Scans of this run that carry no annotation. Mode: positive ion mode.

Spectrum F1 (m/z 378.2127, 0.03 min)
```
(97.130,53)
(99.113,100)
(101.133,28)
(111.096,27)
(113.102,34)
(115.118,29)
(121.139,7)
(123.122,36)
(125.146,7)
(127.036,8)
(131.137,18)
(135.133,9)
(137.163,14)
(139.155,17)
(141.167,27)
(155.188,14)
(157.111,57)
(159.141,9)
(161.113,8)
(165.046,12)
(171.200,7)
(179.208,8)
(248.165,36)
(256.925,11)
(271.213,8)
(285.241,8)
(301.320,10)
(311.379,8)
(315.198,11)
(318.154,11)
(327.230,13)
(332.354,16)
(343.206,22)
(360.209,59)
(361.297,100)
(369.772,7)
```

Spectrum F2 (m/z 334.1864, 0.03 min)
```
(81.074,5)
(97.086,15)
(99.084,14)
(102.998,4)
(109.130,14)
(111.131,5)
(113.125,9)
(115.137,12)
(123.148,10)
(124.152,3)
(125.111,6)
(127.021,10)
(131.073,5)
(139.130,6)
(143.170,5)
(149.176,18)
(153.105,7)
(157.178,21)
(167.065,22)
(169.191,23)
(171.163,23)
(181.076,3)
(187.183,7)
(204.198,12)
(215.047,13)
(222.161,4)
(225.130,4)
(243.259,4)
(257.154,4)
(269.065,4)
(271.316,6)
(274.306,4)
(288.186,4)
(299.082,15)
(316.303,54)
(317.190,100)
```

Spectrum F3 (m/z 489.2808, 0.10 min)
```
(123.081,8)
(195.209,6)
(197.144,7)
(255.182,7)
(267.137,9)
(283.173,9)
(287.148,6)
(298.983,13)
(301.104,6)
(313.141,6)
(314.071,7)
(329.224,14)
(341.166,8)
(343.238,8)
(357.143,14)
(359.341,16)
(367.255,6)
(369.238,19)
(385.253,8)
(389.311,7)
(391.151,16)
(401.338,15)
(405.829,6)
(412.243,12)
(413.167,6)
(426.386,7)
(429.240,32)
(431.306,16)
(443.395,9)
(445.207,17)
(453.343,10)
(454.374,22)
(457.353,8)
(471.325,100)
(472.346,74)
(480.840,73)
```

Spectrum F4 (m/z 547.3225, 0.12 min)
```
(245.202,12)
(269.194,10)
(303.260,21)
(313.114,11)
(341.258,11)
(347.344,12)
(357.264,15)
(359.241,9)
(361.242,14)
(363.423,11)
(369.338,10)
(387.426,11)
(403.187,14)
(415.280,13)
(417.302,73)
(427.283,24)
(429.213,10)
(449.142,32)
(458.824,14)
(459.561,22)
(463.079,11)
(470.419,12)
(473.345,19)
(485.496,9)
(487.382,34)
(489.390,17)
(494.376,11)
(501.403,13)
(503.432,19)
(511.269,12)
(512.384,45)
(528.856,28)
(529.482,100)
(530.321,91)
(538.299,19)
(539.005,16)
```

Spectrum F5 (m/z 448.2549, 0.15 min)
```
(99.107,15)
(101.036,6)
(109.062,11)
(111.027,9)
(113.022,10)
(115.086,14)
(123.115,10)
(125.136,7)
(127.062,6)
(131.172,4)
(137.103,6)
(139.099,5)
(141.080,8)
(155.158,4)
(157.107,15)
(169.066,19)
(187.144,7)
(204.137,5)
(225.127,4)
(229.160,4)
(243.225,5)
(256.985,4)
(301.224,7)
(318.168,29)
(357.272,5)
(371.312,10)
(373.313,5)
(381.348,4)
(385.288,11)
(388.297,5)
(395.310,6)
(397.293,8)
(403.330,7)
(413.125,34)
(430.035,21)
(431.246,100)
```

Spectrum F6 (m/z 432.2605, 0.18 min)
```
(99.083,3)
(123.151,5)
(127.126,4)
(141.155,5)
(171.166,4)
(210.947,3)
(267.232,4)
(275.080,6)
(285.087,3)
(301.315,3)
(303.282,4)
(312.131,3)
(313.178,7)
(319.012,4)
(321.102,9)
(323.063,5)
(333.125,4)
(335.185,7)
(345.237,5)
(369.932,5)
(371.217,4)
(373.176,11)
(375.181,13)
(382.276,7)
(387.389,10)
(388.422,3)
(389.303,6)
(390.227,5)
(397.351,6)
(398.241,12)
(415.264,62)
(416.227,100)
```

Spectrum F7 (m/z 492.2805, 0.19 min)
```
(99.037,5)
(111.020,12)
(113.085,14)
(115.129,11)
(123.061,16)
(131.044,5)
(137.120,6)
(141.101,7)
(153.071,7)
(155.182,6)
(157.166,12)
(169.073,12)
(215.131,6)
(237.191,5)
(248.156,8)
(301.225,5)
(317.193,5)
(327.184,6)
(362.282,30)
(397.389,6)
(404.288,7)
(415.322,7)
(417.077,5)
(418.283,5)
(425.421,7)
(429.326,6)
(432.180,30)
(434.308,6)
(439.261,7)
(446.167,5)
(447.288,7)
(457.220,38)
(473.556,9)
(474.352,51)
(475.238,77)
(492.274,100)
```

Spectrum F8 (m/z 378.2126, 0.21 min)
```
(85.065,30)
(95.074,20)
(99.029,100)
(109.131,14)
(111.120,42)
(113.068,57)
(115.071,62)
(121.163,9)
(123.106,30)
(125.079,15)
(137.127,13)
(141.107,59)
(142.181,16)
(151.122,10)
(153.088,13)
(155.108,22)
(157.094,82)
(159.044,28)
(167.193,9)
(169.031,12)
(171.133,12)
(191.213,9)
(197.130,12)
(239.219,11)
(248.216,36)
(287.104,9)
(290.241,10)
(299.191,15)
(301.182,11)
(315.092,24)
(318.231,22)
(320.247,16)
(332.203,17)
(343.214,43)
(360.203,99)
(361.226,93)
```

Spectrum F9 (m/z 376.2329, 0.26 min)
```
(97.133,8)
(99.051,29)
(109.093,6)
(111.077,6)
(113.055,8)
(115.072,4)
(123.144,6)
(125.082,5)
(127.161,4)
(139.132,5)
(157.055,44)
(169.074,7)
(171.135,4)
(181.093,4)
(246.287,6)
(255.169,3)
(299.178,5)
(301.294,4)
(313.249,5)
(325.239,3)
(330.819,5)
(341.219,33)
(358.146,18)
(359.174,100)
(359.883,4)
```

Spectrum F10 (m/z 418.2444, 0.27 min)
```
(113.084,5)
(123.021,9)
(169.116,5)
(195.115,4)
(197.168,4)
(251.148,4)
(265.174,5)
(271.161,6)
(275.094,6)
(277.121,6)
(279.146,6)
(285.166,4)
(289.208,7)
(291.341,4)
(293.293,4)
(299.030,9)
(305.132,9)
(319.244,6)
(331.112,9)
(342.362,9)
(345.234,5)
(347.239,6)
(356.246,6)
(357.131,5)
(359.179,19)
(361.205,6)
(363.160,8)
(373.229,14)
(374.310,8)
(375.210,5)
(377.423,5)
(383.206,17)
(384.173,11)
(391.401,9)
(401.230,100)
(402.193,63)
```

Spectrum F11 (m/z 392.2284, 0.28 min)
```
(97.110,15)
(99.041,21)
(101.137,7)
(111.073,8)
(113.082,24)
(114.939,17)
(123.063,8)
(125.115,7)
(127.010,7)
(135.070,4)
(139.105,4)
(141.073,4)
(149.070,6)
(153.130,4)
(155.199,4)
(157.072,32)
(169.124,4)
(171.051,6)
(193.077,4)
(227.097,6)
(262.210,6)
(276.177,4)
(278.182,4)
(280.153,7)
(295.219,4)
(315.128,6)
(329.289,14)
(332.274,5)
(341.255,8)
(346.231,6)
(347.145,4)
(356.349,8)
(357.250,26)
(374.126,50)
(375.168,100)
(384.122,5)
```

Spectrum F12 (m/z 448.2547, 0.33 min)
```
(99.116,15)
(101.114,6)
(113.110,17)
(115.097,19)
(123.124,14)
(125.050,9)
(131.105,6)
(137.078,6)
(141.131,10)
(151.165,4)
(155.198,5)
(157.058,12)
(169.164,33)
(171.129,5)
(187.075,9)
(204.212,9)
(213.084,4)
(227.172,5)
(229.207,5)
(243.088,6)
(255.094,4)
(301.309,11)
(318.234,40)
(371.209,10)
(373.121,5)
(374.250,5)
(381.293,10)
(385.287,16)
(388.334,8)
(397.394,9)
(402.399,4)
(403.251,8)
(413.148,37)
(429.445,4)
(430.392,47)
(431.280,100)
```

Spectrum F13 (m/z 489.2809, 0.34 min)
```
(123.127,6)
(167.026,6)
(181.111,8)
(253.275,6)
(255.260,6)
(267.188,6)
(283.120,15)
(285.174,11)
(305.381,7)
(329.273,8)
(341.188,8)
(349.260,10)
(357.227,11)
(358.793,6)
(359.396,16)
(367.978,7)
(369.280,18)
(385.186,9)
(389.241,11)
(391.181,12)
(401.190,21)
(412.282,13)
(413.278,8)
(415.262,10)
(426.373,7)
(429.238,23)
(431.350,13)
(436.371,6)
(443.274,13)
(445.458,9)
(453.400,9)
(454.324,20)
(457.189,7)
(471.278,100)
(472.276,78)
(480.818,85)
```

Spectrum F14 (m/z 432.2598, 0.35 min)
```
(99.110,5)
(123.128,4)
(141.115,4)
(189.198,4)
(191.037,4)
(211.064,4)
(228.159,4)
(240.955,4)
(275.192,5)
(281.743,5)
(293.336,3)
(301.202,5)
(303.313,9)
(313.042,9)
(319.110,6)
(321.025,12)
(323.019,5)
(333.251,3)
(335.187,4)
(345.055,4)
(359.329,4)
(369.225,5)
(370.113,7)
(371.408,4)
(373.158,16)
(374.234,4)
(375.158,7)
(382.311,5)
(387.238,8)
(388.196,7)
(389.340,6)
(397.404,6)
(398.251,12)
(415.210,62)
(416.239,100)
(424.514,3)
```

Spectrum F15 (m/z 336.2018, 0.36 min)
```
(95.120,6)
(97.095,13)
(99.073,5)
(101.130,16)
(111.120,6)
(113.138,5)
(115.097,8)
(123.071,13)
(131.123,14)
(137.145,3)
(140.995,6)
(157.042,5)
(159.120,3)
(169.220,4)
(171.149,7)
(203.958,4)
(222.162,8)
(236.049,4)
(248.189,5)
(269.244,4)
(274.207,5)
(276.196,13)
(290.201,4)
(292.226,6)
(294.185,6)
(300.284,8)
(301.155,9)
(308.315,5)
(318.151,100)
(319.134,50)
```

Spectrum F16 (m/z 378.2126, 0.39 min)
```
(95.086,23)
(97.096,50)
(99.031,57)
(111.132,34)
(113.076,52)
(115.070,45)
(123.017,30)
(125.104,17)
(132.008,8)
(137.084,14)
(139.136,14)
(140.981,27)
(142.083,12)
(145.177,10)
(155.163,10)
(157.123,38)
(159.189,10)
(169.166,9)
(171.154,9)
(177.095,10)
(181.169,13)
(183.140,9)
(191.167,14)
(231.164,10)
(233.052,10)
(248.233,43)
(287.169,9)
(295.222,10)
(311.165,12)
(315.248,11)
(318.118,15)
(327.288,17)
(332.240,10)
(343.316,31)
(360.236,62)
(361.233,100)
```

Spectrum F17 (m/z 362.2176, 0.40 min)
```
(97.125,13)
(99.061,16)
(101.141,8)
(111.140,10)
(113.079,20)
(115.074,12)
(125.098,4)
(139.114,4)
(141.165,6)
(157.168,10)
(181.155,7)
(215.076,6)
(232.088,9)
(242.934,3)
(285.174,5)
(286.954,3)
(299.292,3)
(302.172,4)
(305.187,3)
(317.252,6)
(327.059,13)
(344.212,24)
(345.167,100)
```

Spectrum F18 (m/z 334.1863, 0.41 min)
```
(97.090,28)
(99.122,16)
(101.122,38)
(109.040,11)
(111.139,10)
(113.105,24)
(115.032,21)
(123.127,16)
(125.064,7)
(129.096,9)
(131.117,8)
(139.124,4)
(141.032,12)
(149.002,14)
(155.139,10)
(157.144,24)
(165.155,5)
(167.076,22)
(169.164,42)
(171.101,33)
(187.188,11)
(204.177,9)
(207.107,7)
(215.112,11)
(256.157,8)
(257.180,6)
(274.249,9)
(276.245,4)
(281.247,4)
(289.168,9)
(290.184,7)
(292.280,6)
(299.063,16)
(306.138,7)
(316.274,46)
(317.178,100)
```

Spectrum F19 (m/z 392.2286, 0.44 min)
```
(85.107,6)
(97.096,23)
(99.029,26)
(101.073,11)
(109.105,8)
(111.084,15)
(113.098,23)
(115.119,21)
(123.136,10)
(125.048,9)
(127.043,11)
(131.120,7)
(137.062,5)
(139.123,8)
(141.042,8)
(149.054,12)
(153.090,10)
(157.075,37)
(167.117,6)
(169.213,6)
(171.072,6)
(187.100,6)
(213.211,5)
(262.214,7)
(272.757,6)
(278.946,8)
(280.216,5)
(315.252,8)
(329.109,17)
(332.261,11)
(334.154,10)
(341.210,14)
(346.371,5)
(357.276,37)
(374.179,71)
(375.104,100)
```

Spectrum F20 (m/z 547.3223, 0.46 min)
```
(123.096,4)
(267.054,4)
(327.161,5)
(328.168,4)
(331.284,4)
(341.260,4)
(343.206,5)
(357.225,6)
(359.269,7)
(373.089,7)
(387.170,5)
(405.368,4)
(415.337,4)
(416.385,5)
(417.254,27)
(427.151,10)
(449.042,9)
(453.318,6)
(459.230,13)
(469.528,4)
(471.364,5)
(473.329,5)
(484.312,6)
(485.237,4)
(487.394,12)
(489.311,18)
(503.383,10)
(511.249,8)
(512.257,16)
(515.211,4)
(528.738,19)
(529.456,39)
(530.339,41)
(532.195,4)
(538.543,8)
(547.316,100)
```

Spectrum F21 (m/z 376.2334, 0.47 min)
```
(97.114,9)
(99.011,31)
(113.072,9)
(115.157,5)
(123.128,5)
(125.145,3)
(141.136,5)
(153.138,3)
(157.057,48)
(166.951,3)
(169.078,6)
(171.065,3)
(246.199,4)
(299.211,4)
(313.299,5)
(316.278,5)
(317.275,4)
(331.337,6)
(341.204,31)
(358.172,16)
(359.186,100)
```

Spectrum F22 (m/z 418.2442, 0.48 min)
```
(99.081,6)
(127.120,7)
(137.143,4)
(149.122,7)
(191.227,6)
(193.173,6)
(229.211,6)
(233.086,4)
(237.087,5)
(249.070,5)
(259.227,4)
(265.148,9)
(272.303,4)
(273.185,5)
(275.203,9)
(289.307,6)
(291.253,4)
(293.310,6)
(299.112,6)
(319.238,8)
(321.155,5)
(331.205,7)
(342.296,10)
(345.075,4)
(347.224,4)
(355.173,5)
(357.328,8)
(359.296,14)
(361.286,20)
(373.233,14)
(375.242,11)
(377.324,12)
(383.246,17)
(384.269,13)
(401.244,100)
(402.204,68)
```

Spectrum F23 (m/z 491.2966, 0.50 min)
```
(99.088,5)
(109.122,4)
(111.113,8)
(112.970,15)
(115.017,9)
(123.058,19)
(127.129,5)
(137.075,5)
(141.063,8)
(155.121,5)
(157.087,18)
(169.150,6)
(171.167,7)
(179.133,6)
(215.139,5)
(248.235,5)
(273.291,5)
(301.174,5)
(304.248,5)
(327.230,4)
(362.241,32)
(381.227,6)
(415.192,5)
(416.853,8)
(429.310,5)
(432.367,22)
(433.243,5)
(434.306,5)
(439.338,5)
(441.374,7)
(447.458,7)
(457.160,35)
(473.485,5)
(474.408,65)
(475.227,70)
(491.303,100)
```

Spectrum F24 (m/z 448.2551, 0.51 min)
```
(97.110,14)
(99.080,12)
(101.092,5)
(109.045,16)
(111.061,7)
(113.015,10)
(115.048,13)
(123.002,14)
(125.054,4)
(127.066,5)
(137.159,6)
(139.088,4)
(141.117,9)
(143.011,4)
(153.085,4)
(156.984,12)
(165.106,7)
(169.094,33)
(181.134,4)
(187.040,5)
(204.174,8)
(225.151,4)
(229.045,5)
(243.141,5)
(290.230,5)
(301.194,4)
(318.125,32)
(371.139,12)
(373.128,5)
(381.197,6)
(385.206,9)
(397.275,4)
(403.016,7)
(413.067,27)
(430.123,31)
(431.172,100)
```

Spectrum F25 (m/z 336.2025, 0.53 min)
```
(95.117,4)
(97.092,11)
(98.972,7)
(111.096,6)
(113.144,13)
(115.034,10)
(121.152,4)
(123.102,11)
(125.052,5)
(131.078,10)
(150.129,4)
(157.183,6)
(192.238,4)
(194.171,3)
(204.233,8)
(206.135,5)
(218.172,6)
(222.169,14)
(248.251,12)
(251.141,3)
(269.131,3)
(275.342,6)
(276.234,9)
(278.163,11)
(290.319,7)
(292.291,8)
(300.168,8)
(301.213,8)
(318.217,100)
(319.276,41)
```

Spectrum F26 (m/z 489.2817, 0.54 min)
```
(122.965,5)
(169.171,4)
(170.114,3)
(201.158,3)
(211.003,4)
(255.119,4)
(269.160,5)
(271.105,4)
(283.218,6)
(287.205,3)
(299.295,4)
(303.192,3)
(329.116,4)
(357.181,4)
(359.196,9)
(369.146,4)
(387.220,3)
(391.178,9)
(401.181,11)
(411.361,3)
(415.330,3)
(426.035,6)
(427.402,6)
(429.102,7)
(431.214,10)
(443.243,4)
(444.193,3)
(445.268,7)
(453.341,5)
(454.293,11)
(471.276,46)
(472.327,44)
(480.156,4)
(480.954,38)
(483.655,5)
(489.278,100)
```

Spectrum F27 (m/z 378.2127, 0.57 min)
```
(83.085,14)
(93.049,9)
(95.128,16)
(99.046,70)
(101.131,49)
(111.102,44)
(113.054,44)
(115.139,34)
(123.077,51)
(125.123,16)
(137.124,21)
(139.132,16)
(141.103,31)
(142.000,9)
(142.987,11)
(157.178,52)
(159.133,15)
(169.127,17)
(171.165,16)
(174.083,8)
(194.840,8)
(231.211,13)
(248.163,37)
(276.313,7)
(277.143,7)
(278.057,10)
(303.136,8)
(315.222,10)
(318.274,17)
(320.227,13)
(333.245,10)
(343.301,33)
(360.223,100)
(361.238,85)
(363.334,12)
(369.328,9)
```

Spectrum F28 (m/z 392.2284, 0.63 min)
```
(97.035,24)
(99.103,32)
(101.071,8)
(109.136,11)
(111.105,12)
(113.047,38)
(115.111,15)
(123.107,11)
(125.155,11)
(127.140,6)
(135.114,7)
(141.185,9)
(149.062,9)
(153.140,7)
(157.024,30)
(167.128,5)
(169.152,12)
(171.099,8)
(227.119,7)
(243.110,7)
(262.203,9)
(280.257,5)
(304.212,7)
(315.168,5)
(318.099,6)
(329.216,15)
(332.225,10)
(341.188,10)
(345.262,5)
(346.310,7)
(347.218,5)
(348.352,5)
(356.195,11)
(357.213,46)
(374.295,66)
(375.147,100)
```

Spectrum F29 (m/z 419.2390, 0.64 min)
```
(123.146,5)
(149.193,6)
(151.171,5)
(195.045,6)
(213.079,4)
(233.113,5)
(235.245,4)
(237.289,4)
(247.120,5)
(249.169,6)
(254.916,4)
(265.230,7)
(289.223,8)
(291.230,11)
(293.294,5)
(297.270,4)
(300.338,5)
(305.336,5)
(307.164,4)
(317.206,5)
(319.262,8)
(321.076,4)
(331.230,11)
(341.242,4)
(342.230,5)
(345.246,7)
(347.405,8)
(359.172,22)
(361.242,8)
(363.234,6)
(373.394,15)
(375.307,10)
(383.324,15)
(384.208,15)
(401.225,100)
(402.291,67)
```

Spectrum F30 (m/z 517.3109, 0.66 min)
```
(179.019,10)
(180.984,9)
(183.132,9)
(195.145,9)
(211.111,10)
(227.176,8)
(237.193,11)
(255.122,16)
(269.214,15)
(285.052,11)
(286.177,9)
(297.246,11)
(300.240,13)
(311.060,10)
(313.384,9)
(327.262,15)
(329.216,17)
(343.265,12)
(375.174,8)
(385.186,23)
(387.257,40)
(397.232,24)
(401.196,10)
(418.981,30)
(429.162,28)
(440.364,17)
(443.238,21)
(454.910,10)
(457.252,31)
(459.277,31)
(471.197,12)
(473.307,13)
(481.302,15)
(482.305,32)
(499.217,100)
(500.231,89)
```

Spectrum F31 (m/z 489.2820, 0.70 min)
```
(137.110,5)
(227.181,6)
(236.919,7)
(245.130,5)
(255.171,14)
(269.159,6)
(283.177,5)
(285.159,6)
(298.247,6)
(301.378,6)
(303.314,6)
(317.281,6)
(327.248,13)
(357.162,12)
(359.221,21)
(369.251,9)
(375.293,7)
(385.203,6)
(389.173,9)
(391.156,12)
(400.786,13)
(401.420,7)
(412.270,7)
(413.234,10)
(415.207,9)
(426.499,5)
(429.229,12)
(431.322,17)
(443.269,11)
(444.335,10)
(445.298,8)
(453.448,5)
(454.387,20)
(471.256,99)
(472.188,59)
(480.895,100)
```

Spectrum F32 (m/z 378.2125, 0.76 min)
```
(83.088,6)
(95.076,16)
(97.129,52)
(99.119,55)
(101.117,37)
(111.118,31)
(113.087,45)
(115.064,51)
(117.067,7)
(121.032,6)
(125.048,11)
(127.108,5)
(131.106,14)
(137.074,8)
(139.074,5)
(141.141,42)
(153.052,6)
(155.115,12)
(157.021,49)
(159.194,12)
(169.033,9)
(171.130,12)
(185.107,9)
(209.158,5)
(219.139,10)
(231.210,10)
(248.121,30)
(273.137,6)
(301.343,6)
(318.212,20)
(332.071,9)
(336.244,10)
(342.196,14)
(343.141,9)
(360.180,50)
(361.154,100)
```

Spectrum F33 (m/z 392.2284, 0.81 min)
```
(97.056,22)
(99.059,26)
(101.093,12)
(109.090,6)
(113.046,32)
(115.127,18)
(123.155,12)
(125.153,10)
(127.043,7)
(131.144,6)
(141.087,5)
(149.056,11)
(153.145,7)
(155.157,5)
(157.052,26)
(167.105,6)
(169.078,10)
(171.118,9)
(177.135,4)
(227.100,6)
(262.198,15)
(279.226,5)
(280.295,5)
(315.241,8)
(318.221,5)
(325.224,6)
(329.244,11)
(332.281,14)
(341.209,10)
(347.220,8)
(348.267,4)
(356.209,7)
(357.273,37)
(374.424,64)
(375.191,100)
(383.134,5)
```

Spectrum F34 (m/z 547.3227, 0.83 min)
```
(227.129,8)
(243.227,8)
(245.147,11)
(255.180,9)
(269.055,14)
(285.149,9)
(299.255,8)
(329.195,10)
(339.273,8)
(343.285,9)
(359.231,8)
(362.303,7)
(387.294,10)
(388.928,8)
(401.326,7)
(415.346,10)
(417.388,46)
(427.230,8)
(447.344,14)
(449.160,14)
(458.498,8)
(459.355,26)
(471.442,14)
(473.363,12)
(485.347,10)
(487.170,33)
(489.292,24)
(501.362,9)
(503.444,8)
(511.519,16)
(512.388,30)
(515.398,9)
(528.713,39)
(529.451,100)
(530.389,82)
(539.107,8)
```

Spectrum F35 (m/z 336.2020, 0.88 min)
```
(95.123,5)
(97.112,18)
(101.121,12)
(111.119,11)
(115.149,14)
(123.071,12)
(131.173,6)
(138.115,4)
(141.017,6)
(157.120,5)
(164.185,8)
(177.121,4)
(179.127,6)
(182.218,5)
(194.092,6)
(204.199,8)
(206.178,11)
(218.253,5)
(222.173,15)
(240.138,4)
(248.289,8)
(260.228,4)
(273.228,6)
(274.299,8)
(276.228,8)
(277.127,7)
(278.086,12)
(285.151,8)
(290.269,13)
(291.182,9)
(294.216,7)
(300.250,10)
(301.250,8)
(305.227,5)
(318.203,100)
(319.197,43)
```

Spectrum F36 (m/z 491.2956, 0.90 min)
```
(99.073,8)
(111.139,14)
(113.049,15)
(115.107,9)
(121.138,8)
(123.110,25)
(127.044,9)
(141.117,9)
(149.072,6)
(155.109,10)
(157.118,29)
(169.031,14)
(181.191,11)
(215.113,7)
(229.130,6)
(248.132,13)
(256.910,7)
(285.213,6)
(319.297,8)
(362.145,43)
(411.402,7)
(415.157,12)
(417.223,9)
(425.293,12)
(429.374,7)
(432.213,41)
(434.251,7)
(435.206,8)
(439.181,12)
(441.259,8)
(448.425,12)
(456.680,7)
(457.305,47)
(473.535,9)
(474.462,100)
(475.304,65)
```

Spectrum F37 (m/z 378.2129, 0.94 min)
```
(85.120,5)
(95.112,12)
(97.045,54)
(98.969,54)
(101.137,33)
(109.107,6)
(111.039,23)
(113.108,29)
(115.069,60)
(123.058,31)
(125.070,8)
(129.096,6)
(130.015,6)
(137.136,21)
(141.114,27)
(147.086,5)
(151.125,16)
(153.190,5)
(157.045,65)
(169.202,6)
(171.051,11)
(181.158,8)
(192.233,5)
(201.045,6)
(231.193,6)
(248.014,35)
(271.042,5)
(278.240,12)
(287.270,9)
(311.131,7)
(318.201,13)
(332.297,9)
(342.332,8)
(343.251,16)
(360.258,72)
(361.158,100)
```

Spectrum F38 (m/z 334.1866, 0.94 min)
```
(99.138,14)
(109.137,25)
(111.025,20)
(113.093,18)
(123.113,10)
(125.124,9)
(141.182,13)
(143.023,5)
(149.064,28)
(150.982,5)
(157.152,26)
(167.177,12)
(169.089,41)
(171.129,48)
(186.972,12)
(189.082,5)
(190.186,7)
(203.165,15)
(204.197,31)
(215.164,12)
(218.157,8)
(222.109,8)
(229.271,7)
(238.227,6)
(242.299,5)
(257.218,7)
(270.033,5)
(271.309,8)
(274.335,13)
(276.333,9)
(289.255,5)
(298.043,5)
(299.112,25)
(306.320,6)
(316.179,74)
(317.147,100)
```

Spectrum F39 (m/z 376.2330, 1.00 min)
```
(97.090,12)
(99.025,34)
(101.095,4)
(111.119,7)
(113.085,8)
(115.057,4)
(123.095,5)
(125.141,3)
(127.094,3)
(137.149,3)
(141.154,5)
(143.090,3)
(157.039,45)
(167.073,3)
(169.054,8)
(171.121,3)
(181.110,3)
(246.257,4)
(299.304,5)
(301.100,5)
(313.264,6)
(316.254,6)
(317.260,4)
(325.254,3)
(331.188,6)
(341.189,38)
(358.195,18)
(359.168,100)
```

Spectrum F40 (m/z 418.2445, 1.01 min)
```
(99.034,10)
(109.131,5)
(113.120,3)
(115.131,4)
(123.087,6)
(125.096,4)
(137.135,3)
(139.153,3)
(141.134,3)
(157.177,7)
(165.210,3)
(169.153,5)
(341.121,14)
(355.309,4)
(358.132,7)
(373.264,7)
(383.201,20)
(400.190,19)
(401.308,100)
```

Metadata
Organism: Homo sapiens
MS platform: LTQ Velos ETD
Study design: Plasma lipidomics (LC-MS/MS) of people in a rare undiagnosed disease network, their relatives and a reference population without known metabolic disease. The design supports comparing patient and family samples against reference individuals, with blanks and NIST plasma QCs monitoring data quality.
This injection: material: blood plasma; clinical group: undiagnosed disease network participant (proband or relative); method: LC-MS/MS lipidomics positive mode
Data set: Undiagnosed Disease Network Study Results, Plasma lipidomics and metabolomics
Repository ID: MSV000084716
